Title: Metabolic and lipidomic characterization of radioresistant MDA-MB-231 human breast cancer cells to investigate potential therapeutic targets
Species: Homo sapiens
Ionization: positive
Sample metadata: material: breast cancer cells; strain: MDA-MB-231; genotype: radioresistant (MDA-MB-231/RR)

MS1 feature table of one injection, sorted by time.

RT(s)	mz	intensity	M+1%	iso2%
24	708.0	2.3e4	-	-
24	795.6	2.1e4	-	-
24	896.4	2.0e4	-	-
24	810.6	2.7e4	-	-
24	627.0	2.2e4	-	-
24	848.6	2.1e4	-	-
24	747.5	2.0e4	-	-
24	762.3	2.4e4	-	-
24	606.7	2.1e4	-	-
24	828.6	2.1e4	-	-
24	579.8	2.1e4	-	-
24	792.3	2.0e4	-	-
24	584.2	1.9e4	-	-
24	1013.8	3.6e4	-	-
24	797.0	2.7e4	-	-
24	810.6	2.6e4	-	-
24	1034.9	2.1e4	-	-
24	826.1	2.7e4	-	-
24	734.2	2.6e4	-	-
24	703.6	2.5e4	-	-
24	706.5	2.5e4	-	-
24	809.5	2.3e4	-	-
24	640.7	2.3e4	-	-
24	586.4	2.3e4	-	-
24	719.5	2.2e4	-	-
24	577.7	2.0e4	-	-
24	627.9	2.0e4	-	-
24	836.0	1.9e4	-	-
24	1027.9	1.9e4	-	-
24	1072.4	2.3e4	-	-
24	776.3	2.2e4	-	-
24	834.3	2.1e4	79	-
24	617.1	2.0e4	-	-
24	896.8	1.9e4	-	-
24	763.4	1.9e4	66	-
24	782.5	3.2e4	-	-
24	774.5	3.1e4	-	-
24	774.8	2.5e4	-	-
24	508.7	2.2e4	-	-
24	1014.7	2.2e4	69	-
24	831.0	2.1e4	-	-
24	754.5	2.0e4	-	-
24	1035.6	2.8e4	-	-
24	769.4	2.6e4	-	-
24	613.9	2.2e4	-	-
24	895.0	2.1e4	-	-
24	724.4	2.0e4	-	-
24	688.0	2.0e4	65	-
24	629.1	2.0e4	-	-
24	523.4	1.9e4	-	-
25	815.6	2.0e4	-	-
25	798.5	3.4e4	-	-
25	824.6	2.7e4	-	-
25	733.9	2.2e4	-	-
25	766.4	2.0e4	68	-
25	797.5	2.6e4	-	-
25	625.0	2.5e4	-	-
25	1035.7	2.5e4	-	-
25	504.6	2.4e4	-	-
25	783.7	2.3e4	-	-
25	986.3	2.3e4	-	-
25	826.0	2.2e4	-	-
25	1168.5	2.1e4	-	-
25	841.8	1.9e4	-	-
25	1057.1	1.9e4	80	-
25	563.5	2.4e4	-	-
25	612.4	2.1e4	-	-
25	1087.1	2.0e4	-	-
25	838.9	2.0e4	-	-
25	784.6	3.5e4	-	-
25	823.1	2.7e4	-	-
25	985.5	2.1e4	-	-
25	1168.2	2.1e4	-	-
25	772.6	2.5e4	-	-
25	593.1	2.5e4	-	-
25	687.7	2.4e4	-	-
25	590.6	2.1e4	-	-
25	770.6	2.1e4	-	-
25	794.5	1.9e4	-	-
25	895.9	3.1e4	-	-
25	832.2	3.0e4	-	-
25	732.0	2.3e4	-	-
25	747.2	2.3e4	-	-
25	777.1	2.2e4	-	-
25	811.5	2.2e4	-	-
25	659.2	2.2e4	-	-
25	601.4	1.9e4	-	-
25	820.9	3.4e4	71	-
25	821.3	2.5e4	-	-
25	633.0	2.4e4	-	-
25	607.2	2.2e4	-	-
25	685.1	2.0e4	-	-
25	813.5	1.9e4	-	-
25	1039.6	1.9e4	72	-
26	720.4	3.6e4	-	-
26	758.0	3.2e4	-	-
26	759.7	3.0e4	-	-
26	703.5	2.9e4	-	-
26	768.4	2.8e4	-	-
26	721.3	2.7e4	59	-
26	1034.4	2.5e4	-	-
26	641.2	2.3e4	-	-
26	752.4	2.2e4	-	-
26	717.5	2.1e4	-	-
26	531.8	2.0e4	-	-
26	590.9	2.0e4	-	-
26	578.6	3.5e4	-	-
26	1009.9	2.6e4	-	-
26	780.4	2.2e4	-	-
26	629.1	2.0e4	-	-
26	850.8	2.0e4	76	-
26	754.4	1.9e4	-	-
26	623.1	1.9e4	-	-
26	808.3	2.8e4	-	-
26	831.7	2.2e4	-	-
26	775.2	2.2e4	-	-
26	632.0	1.9e4	-	-
26	610.1	3.5e4	-	-
26	609.0	3.1e4	-	-
26	632.6	2.2e4	-	-
26	812.4	2.2e4	-	-
26	564.3	2.0e4	-	-
26	790.9	1.9e4	-	-
26	796.5	3.2e4	-	-
26	625.1	2.4e4	-	-
26	607.2	2.4e4	-	-
26	823.5	2.1e4	-	-
26	730.4	2.0e4	-	-
26	1039.0	1.9e4	-	-
26	817.4	3.5e4	-	-
26	684.0	2.8e4	-	-
26	774.3	2.2e4	-	-
26	590.8	2.0e4	-	-
26	641.4	2.3e4	-	-
26	613.0	2.2e4	-	-
26	680.2	2.0e4	-	-
26	720.6	3.5e4	-	-
26	734.7	3.0e4	-	-
26	768.4	2.7e4	-	-
26	594.1	2.7e4	-	-
26	746.3	2.3e4	-	-
26	1169.2	2.7e4	-	-
26	584.6	2.2e4	-	-
26	615.9	2.0e4	-	-
26	622.7	1.9e4	-	-
27	782.5	3.3e4	-	-
27	842.4	2.4e4	-	-
27	685.0	2.0e4	-	-
27	827.9	1.9e4	-	-
27	798.7	3.1e4	-	-
27	600.6	1.9e4	-	-
27	896.1	2.5e4	-	-
27	578.3	2.5e4	-	-
27	630.9	2.4e4	56	-
27	811.5	1.9e4	-	-
27	586.1	2.8e4	-	-
27	816.7	2.6e4	-	-
27	601.1	2.0e4	-	-
27	591.3	1.9e4	-	-
27	733.4	2.6e4	-	-
27	796.1	2.3e4	-	-
27	790.5	2.1e4	62	-
27	508.6	2.1e4	-	-
27	684.2	2.1e4	-	-
27	810.1	2.1e4	-	-
27	612.4	2.1e4	-	-
27	769.3	1.9e4	-	-
27	1010.3	3.3e4	-	-
27	783.6	2.7e4	-	-
27	628.6	2.4e4	-	-
27	823.7	2.1e4	-	-
27	791.0	2.1e4	-	-
27	1040.4	2.1e4	-	-
27	1034.0	2.0e4	-	-
27	792.5	2.0e4	-	-
27	720.4	3.5e4	-	-
27	1036.1	2.7e4	-	-
27	836.5	2.4e4	-	-
27	1041.8	2.3e4	-	-
27	831.4	2.1e4	-	-
27	677.2	2.1e4	-	-
27	607.7	2.0e4	-	-
27	684.6	2.0e4	-	-
28	746.5	3.2e4	60	-
28	595.2	3.0e4	-	-
28	578.1	2.8e4	-	-
28	808.6	2.7e4	-	-
28	532.3	2.6e4	-	-
28	896.5	2.4e4	-	-
28	744.5	2.1e4	-	-
28	843.1	1.9e4	-	-
28	746.7	3.1e4	-	-
28	790.2	2.3e4	-	-
28	1100.4	2.0e4	-	-
28	763.5	1.9e4	-	-
28	613.0	2.6e4	-	-
28	809.8	2.5e4	-	-
28	578.8	2.5e4	-	-
28	639.8	2.1e4	-	-
28	806.5	1.9e4	-	-
